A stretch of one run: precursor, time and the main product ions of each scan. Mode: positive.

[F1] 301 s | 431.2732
mz <- c(431.272, 429.243, 355.268, 337.254, 263.187, 207.139, 199.151, 173.130, 161.136, 159.118, 157.105, 145.104, 135.120, 105.074)
intensity <- c(1000, 111, 139, 120, 98, 90, 193, 135, 123, 160, 99, 158, 192, 121)

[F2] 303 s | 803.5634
mz <- c(512.270, 396.295, 395.293, 377.274, 374.277, 373.273, 360.259, 359.257, 356.264, 355.260, 342.249, 341.247, 323.235, 293.208)
intensity <- c(61, 63, 345, 83, 63, 186, 260, 664, 67, 245, 234, 1000, 150, 63)

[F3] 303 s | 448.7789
mz <- c(447.239, 433.236, 429.232, 411.220, 373.270, 356.269, 355.260, 343.261, 337.245, 201.163, 173.130, 161.136, 159.116, 136.063)
intensity <- c(1000, 129, 223, 189, 470, 390, 992, 135, 216, 116, 143, 133, 216, 159)

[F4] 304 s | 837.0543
mz <- c(834.439, 449.288, 433.285, 432.282, 431.276, 429.255, 428.239, 426.331, 426.305, 391.279, 373.269, 355.253)
intensity <- c(31, 31, 37, 148, 1000, 77, 33, 78, 47, 61, 115, 113)

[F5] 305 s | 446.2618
mz <- c(446.266, 355.272, 254.195, 253.190, 227.184, 209.123, 147.117, 142.124, 141.113, 140.110, 125.079, 124.078, 112.079, 103.057)
intensity <- c(183, 69, 63, 533, 61, 51, 59, 84, 75, 1000, 114, 893, 81, 61)

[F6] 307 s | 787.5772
mz <- c(406.310, 405.306, 401.289, 381.297, 380.298, 379.292, 362.287, 361.282, 355.259, 344.257, 343.150, 273.186, 137.060)
intensity <- c(44, 44, 37, 69, 271, 1000, 113, 586, 48, 56, 32, 37, 33)

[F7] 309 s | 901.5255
mz <- c(901.529, 856.535, 855.521, 495.264, 492.314, 491.310, 473.296, 455.285, 431.271, 391.281, 379.295, 373.268, 355.259, 217.141)
intensity <- c(328, 149, 356, 92, 426, 1000, 102, 135, 161, 190, 239, 151, 106, 107)

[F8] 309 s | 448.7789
mz <- c(447.239, 446.268, 430.234, 429.230, 411.214, 373.270, 356.267, 355.259, 353.245, 337.252, 335.238, 195.137, 173.134, 159.118)
intensity <- c(1000, 63, 99, 234, 83, 146, 145, 432, 61, 71, 54, 70, 57, 94)

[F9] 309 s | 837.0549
mz <- c(633.413, 632.912, 632.411, 432.277, 431.274, 426.319, 391.281, 373.272)
intensity <- c(52, 122, 144, 188, 1000, 93, 80, 58)

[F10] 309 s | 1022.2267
mz <- c(819.593, 818.582, 817.580, 613.281, 393.286, 392.285, 391.282, 374.277, 373.272, 356.265, 355.263)
intensity <- c(85, 314, 594, 36, 39, 282, 1000, 117, 454, 31, 112)

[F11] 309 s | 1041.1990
mz <- c(861.550, 838.066, 837.562, 837.058, 836.559, 817.580, 633.910, 633.417, 632.915, 632.413, 431.275, 392.283, 391.282, 373.273)
intensity <- c(131, 202, 390, 716, 694, 126, 135, 499, 1000, 872, 166, 119, 453, 257)

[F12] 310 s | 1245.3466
mz <- c(841.563, 840.568, 839.562, 838.061, 837.564, 837.058, 836.559, 818.580, 817.581, 432.278, 431.275, 427.322, 426.319, 391.283)
intensity <- c(116, 390, 1000, 135, 236, 472, 406, 147, 149, 124, 338, 235, 717, 131)

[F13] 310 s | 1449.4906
mz <- c(1041.712, 1040.700, 841.571, 840.559, 839.563, 838.064, 837.566, 837.058, 836.554, 834.617, 818.587, 817.584, 427.320, 426.320)
intensity <- c(184, 105, 102, 319, 1000, 104, 119, 360, 313, 128, 246, 233, 127, 302)

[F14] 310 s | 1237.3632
mz <- c(841.565, 840.556, 839.565, 819.607, 818.584, 817.582, 432.280, 431.278, 427.325, 426.321, 392.286, 391.285, 374.272, 373.275)
intensity <- c(135, 344, 729, 123, 340, 1000, 81, 282, 77, 490, 162, 568, 78, 221)

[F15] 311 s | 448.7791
mz <- c(447.240, 429.230, 410.258, 391.282, 373.272, 356.266, 355.261, 337.252, 213.164, 195.136, 193.125, 159.122, 147.119, 135.118)
intensity <- c(1000, 248, 87, 89, 193, 231, 731, 214, 107, 124, 93, 142, 122, 101)

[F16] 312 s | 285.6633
mz <- c(283.116, 271.120, 269.107, 233.132, 224.125, 215.119, 206.114, 200.113, 169.095, 161.135, 159.119, 145.105, 107.090, 95.090)
intensity <- c(269, 486, 324, 371, 654, 1000, 486, 253, 371, 632, 437, 334, 374, 322)

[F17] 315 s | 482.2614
mz <- c(289.188, 235.146, 227.146, 209.132, 188.144, 177.110, 176.108, 169.137, 159.100, 158.099, 132.084, 131.091, 130.071, 86.102)
intensity <- c(299, 85, 90, 100, 416, 104, 1000, 81, 96, 327, 140, 90, 94, 214)

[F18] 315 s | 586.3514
mz <- c(447.242, 373.276, 356.266, 355.264, 354.261, 345.145, 337.251, 329.184, 285.121, 216.100, 213.162, 212.150, 143.035, 133.105)
intensity <- c(132, 194, 464, 1000, 108, 221, 230, 165, 141, 130, 111, 106, 157, 107)

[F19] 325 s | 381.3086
mz <- c(346.271, 275.198, 247.206, 178.087, 177.092, 175.111, 165.092, 164.076, 163.076, 151.078, 149.098, 147.081, 135.082, 123.083)
intensity <- c(313, 266, 219, 228, 276, 271, 206, 194, 1000, 711, 308, 210, 360, 314)

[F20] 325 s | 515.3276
mz <- c(515.329, 513.315, 497.294, 495.297, 473.290, 413.266, 393.128, 188.076, 184.076, 179.117, 151.119, 147.118, 130.068, 119.093)
intensity <- c(1000, 201, 72, 92, 100, 68, 191, 64, 82, 74, 74, 74, 103, 92)

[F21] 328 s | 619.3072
mz <- c(619.313, 558.008, 540.004, 520.260, 504.269, 502.254, 484.253, 477.996, 455.976, 396.255, 395.252, 393.973, 393.246, 148.006)
intensity <- c(445, 219, 405, 644, 166, 347, 710, 255, 201, 159, 515, 221, 139, 1000)

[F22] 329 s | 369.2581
mz <- c(369.261, 247.934, 234.091, 227.176, 180.110, 175.114, 161.134, 161.099, 159.115, 149.101, 147.119, 143.090, 103.061, 93.075)
intensity <- c(1000, 93, 72, 63, 63, 95, 87, 67, 121, 81, 67, 86, 86, 88)

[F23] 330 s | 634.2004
mz <- c(554.235, 538.273, 537.241, 536.235, 534.224, 521.272, 520.266, 503.275, 502.254, 484.247, 395.252, 246.034, 148.007, 120.086)
intensity <- c(107, 171, 304, 1000, 129, 144, 514, 120, 445, 284, 144, 150, 218, 168)

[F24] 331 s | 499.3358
mz <- c(499.339, 497.324, 497.287, 481.319, 413.262, 337.257, 313.212, 275.204, 209.115, 208.064, 203.143, 162.057, 161.132, 149.100)
intensity <- c(1000, 66, 43, 46, 59, 40, 69, 34, 70, 44, 39, 135, 34, 52)

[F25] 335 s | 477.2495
mz <- c(474.325, 472.271, 467.263, 451.259, 450.259, 449.255, 432.254, 431.248, 414.236, 413.231, 395.234, 335.190, 149.061, 119.090)
intensity <- c(91, 52, 77, 90, 245, 1000, 73, 424, 64, 111, 57, 52, 53, 62)

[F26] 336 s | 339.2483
mz <- c(258.063, 242.069, 241.056, 240.054, 224.061, 222.045, 214.074, 206.052, 204.035, 196.066, 181.106, 180.102, 138.095, 124.077)
intensity <- c(240, 358, 81, 325, 129, 92, 86, 182, 117, 138, 189, 1000, 105, 72)

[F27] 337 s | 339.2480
mz <- c(258.065, 243.073, 242.071, 240.055, 224.062, 222.044, 214.075, 206.050, 204.035, 181.106, 180.104, 138.094, 121.094, 120.085)
intensity <- c(222, 68, 435, 244, 196, 68, 73, 192, 102, 173, 1000, 130, 73, 106)

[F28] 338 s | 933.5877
mz <- c(619.343, 618.335, 617.331, 615.307, 520.263, 327.166, 325.152, 315.166, 313.152)
intensity <- c(134, 362, 1000, 40, 35, 36, 105, 66, 128)

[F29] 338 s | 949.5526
mz <- c(637.279, 636.302, 635.306, 634.298, 633.293, 632.282, 631.274, 618.233, 617.328, 536.231, 520.273, 510.227, 508.205, 460.248)
intensity <- c(38, 89, 160, 455, 1000, 54, 99, 34, 40, 108, 41, 57, 46, 38)

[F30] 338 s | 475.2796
mz <- c(475.272, 449.258, 431.250, 373.231, 367.151, 365.138, 349.146, 347.126, 303.170, 181.108, 180.103, 149.101, 133.105, 121.103)
intensity <- c(57, 130, 103, 77, 271, 175, 111, 58, 112, 136, 1000, 71, 48, 64)

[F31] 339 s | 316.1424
mz <- c(258.063, 243.071, 242.071, 240.053, 224.058, 222.043, 206.047, 204.032, 181.106, 180.103, 170.049, 138.095, 124.078, 120.085)
intensity <- c(132, 45, 253, 144, 113, 45, 74, 58, 95, 1000, 42, 31, 50, 32)

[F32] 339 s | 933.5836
mz <- c(620.353, 619.341, 619.275, 618.332, 617.328, 616.322, 615.318, 327.163, 325.148, 315.166, 313.151, 305.192, 303.172, 180.102)
intensity <- c(73, 392, 45, 374, 1000, 63, 182, 45, 69, 134, 139, 44, 54, 94)

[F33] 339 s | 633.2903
mz <- c(633.290, 536.238, 510.233, 508.207, 456.214, 454.199, 385.146, 367.154, 365.135, 349.143, 347.126, 331.121, 329.116, 180.104)
intensity <- c(229, 357, 300, 325, 203, 271, 294, 1000, 847, 468, 533, 200, 249, 898)

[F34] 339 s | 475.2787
mz <- c(449.253, 431.272, 367.149, 365.139, 355.214, 349.133, 347.125, 329.119, 303.174, 279.232, 189.130, 181.107, 180.102, 107.093)
intensity <- c(58, 73, 139, 133, 49, 92, 73, 61, 129, 51, 48, 95, 1000, 53)

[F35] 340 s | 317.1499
mz <- c(258.064, 242.069, 241.056, 240.054, 224.059, 222.045, 214.077, 206.049, 204.033, 196.065, 181.107, 180.103, 124.078, 95.088)
intensity <- c(146, 278, 33, 169, 86, 33, 34, 66, 57, 32, 124, 1000, 64, 33)

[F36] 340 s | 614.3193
mz <- c(480.278, 462.265, 327.166, 326.153, 325.150, 315.166, 314.153, 313.151, 305.183, 304.174, 303.169, 208.062, 202.084, 180.103)
intensity <- c(43, 63, 98, 98, 690, 278, 103, 1000, 55, 63, 332, 45, 172, 466)

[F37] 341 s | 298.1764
mz <- c(285.159, 180.104, 180.077, 168.105, 167.089, 166.086, 164.070, 145.100, 138.094, 133.102, 126.100, 119.089, 110.066, 108.084)
intensity <- c(82, 1000, 70, 278, 92, 526, 121, 60, 102, 64, 94, 93, 56, 91)

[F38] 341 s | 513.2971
mz <- c(511.302, 511.247, 510.251, 465.250, 367.150, 365.134, 349.143, 347.125, 329.117, 305.180, 304.172, 303.169, 181.107, 180.103)
intensity <- c(49, 39, 46, 136, 96, 171, 79, 108, 47, 63, 45, 286, 161, 1000)

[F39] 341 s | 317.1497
mz <- c(258.063, 243.070, 242.070, 241.062, 240.054, 224.058, 214.075, 181.106, 180.103, 149.132, 138.094, 137.064, 133.105, 107.089)
intensity <- c(94, 49, 197, 54, 127, 124, 45, 176, 1000, 54, 48, 121, 70, 54)

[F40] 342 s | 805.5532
mz <- c(416.281, 415.281, 414.268, 413.264)
intensity <- c(57, 226, 251, 1000)

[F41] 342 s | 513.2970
mz <- c(511.297, 510.261, 493.307, 493.240, 465.252, 465.207, 463.237, 447.244, 413.203, 366.140, 365.134, 303.173, 180.102, 165.090)
intensity <- c(271, 124, 129, 131, 291, 108, 111, 107, 130, 164, 102, 109, 1000, 137)

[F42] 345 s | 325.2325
mz <- c(243.091, 242.066, 227.094, 217.132, 203.097, 192.888, 191.109, 187.015, 152.086, 151.078, 123.080, 98.984, 95.091, 93.076)
intensity <- c(88, 82, 62, 54, 55, 58, 149, 54, 152, 1000, 68, 103, 90, 76)

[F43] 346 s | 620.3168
mz <- c(620.319, 618.331, 540.007, 520.265, 502.264, 484.253, 327.162, 325.153, 315.164, 314.155, 313.153, 230.043, 202.085, 148.006)
intensity <- c(431, 135, 407, 133, 120, 128, 175, 187, 396, 137, 263, 1000, 355, 124)

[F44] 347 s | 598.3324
mz <- c(462.266, 355.260, 337.249, 304.170, 303.170, 209.065, 208.062, 191.055, 190.050, 181.104, 180.103, 163.061, 162.057)
intensity <- c(101, 38, 76, 31, 136, 78, 640, 57, 446, 134, 1000, 104, 885)

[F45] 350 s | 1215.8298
mz <- c(1215.816, 1211.669, 825.556, 824.538, 823.535, 822.519, 822.408, 821.515, 618.328, 437.248, 431.245, 429.366, 373.183, 335.225)
intensity <- c(100, 53, 153, 487, 1000, 116, 51, 185, 55, 51, 53, 53, 51, 74)

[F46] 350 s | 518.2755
mz <- c(515.361, 495.262, 485.282, 468.274, 468.263, 467.268, 465.244, 450.254, 449.256, 432.253, 431.244, 414.244, 413.232, 395.223)
intensity <- c(127, 79, 87, 143, 105, 599, 85, 407, 1000, 288, 970, 154, 481, 136)

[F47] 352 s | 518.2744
mz <- c(467.274, 466.257, 465.249, 449.256, 448.239, 447.241, 431.245, 429.227, 414.242, 413.238, 411.224, 395.217, 148.003, 107.088)
intensity <- c(283, 307, 1000, 379, 203, 788, 281, 351, 157, 255, 131, 139, 106, 99)

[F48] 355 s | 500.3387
mz <- c(500.341, 498.328, 497.322, 481.323, 448.242, 447.241, 421.191, 398.954, 257.114, 175.147, 171.115, 165.105, 152.075, 126.026)
intensity <- c(1000, 156, 129, 92, 66, 100, 64, 65, 73, 78, 84, 107, 65, 87)

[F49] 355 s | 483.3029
mz <- c(483.305, 435.256, 354.202, 353.194, 341.135, 335.197, 333.240, 256.042, 229.054, 228.047, 209.111, 205.195, 199.146, 95.089)
intensity <- c(1000, 82, 93, 77, 208, 99, 152, 159, 164, 578, 214, 78, 83, 84)

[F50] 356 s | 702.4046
mz <- c(700.368, 699.465, 644.006, 587.339, 559.345, 475.257, 474.264, 446.263, 356.237, 335.204, 334.182, 333.179, 287.176, 229.154)
intensity <- c(43, 42, 49, 62, 36, 61, 117, 90, 39, 34, 269, 1000, 82, 40)

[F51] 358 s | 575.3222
mz <- c(412.263, 320.184, 319.182, 300.180, 299.173, 273.183, 272.181, 271.180, 229.154, 206.098, 172.114, 158.098, 124.115, 116.074)
intensity <- c(87, 91, 224, 79, 403, 33, 147, 1000, 100, 89, 72, 103, 63, 71)

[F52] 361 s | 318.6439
mz <- c(300.037, 282.029, 264.018, 256.053, 246.006, 238.034, 228.058, 210.045, 209.132, 202.016, 165.095, 119.088, 107.089, 105.076)
intensity <- c(248, 1000, 316, 145, 185, 158, 121, 213, 145, 156, 397, 142, 145, 159)

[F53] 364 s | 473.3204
mz <- c(473.322, 447.243, 371.207, 282.029, 213.057, 195.063, 161.060, 157.105, 147.120, 147.081, 135.119, 126.099, 121.106, 116.069)
intensity <- c(1000, 98, 70, 92, 77, 69, 72, 155, 195, 79, 97, 71, 106, 119)

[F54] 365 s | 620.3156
mz <- c(620.316, 540.001, 520.264, 484.241, 477.989, 475.986, 415.972, 413.979, 413.263, 395.259, 355.264, 231.046, 230.041, 202.089)
intensity <- c(362, 162, 68, 60, 63, 46, 61, 53, 212, 52, 46, 109, 1000, 50)

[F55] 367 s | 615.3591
mz <- c(520.273, 502.248, 463.263, 462.268, 356.265, 355.261, 337.276, 283.017, 209.063, 208.059, 190.051, 180.105, 162.056, 148.003)
intensity <- c(83, 109, 121, 311, 84, 275, 94, 95, 119, 1000, 311, 87, 612, 103)

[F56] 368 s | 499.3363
mz <- c(499.335, 497.345, 497.308, 481.326, 377.189, 353.196, 337.229, 277.271, 219.099, 195.004, 162.104, 159.119, 155.011, 145.103)
intensity <- c(1000, 62, 48, 34, 29, 40, 21, 21, 22, 41, 21, 23, 22, 24)

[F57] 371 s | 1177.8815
mz <- c(788.602, 787.599, 786.596, 785.592, 768.584, 767.581, 393.297, 376.291, 375.288, 359.284, 358.280, 357.277, 339.267)
intensity <- c(30, 219, 770, 1000, 80, 147, 84, 139, 536, 37, 280, 926, 35)

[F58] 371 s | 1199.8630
mz <- c(809.578, 808.575, 807.572, 608.921, 608.417, 433.289, 417.286, 416.282, 415.279)
intensity <- c(156, 622, 1000, 42, 53, 130, 30, 213, 822)

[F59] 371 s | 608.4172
mz <- c(467.270, 449.256, 412.275, 358.283, 357.279, 339.268, 195.140)
intensity <- c(68, 91, 37, 249, 1000, 49, 33)

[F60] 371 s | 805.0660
mz <- c(785.593, 609.422, 608.920, 608.418, 433.290, 416.283, 415.279, 411.326, 410.324, 375.287, 358.280, 357.277)
intensity <- c(30, 91, 237, 268, 163, 176, 1000, 45, 166, 81, 67, 236)

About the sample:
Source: Mus musculus
MS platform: maXis 4G
Sample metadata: time: time point 3; treatment: glycocholic acid gavage; extract: methanol-water (7:3); material: feces
Study: Bile acids gavage experiment
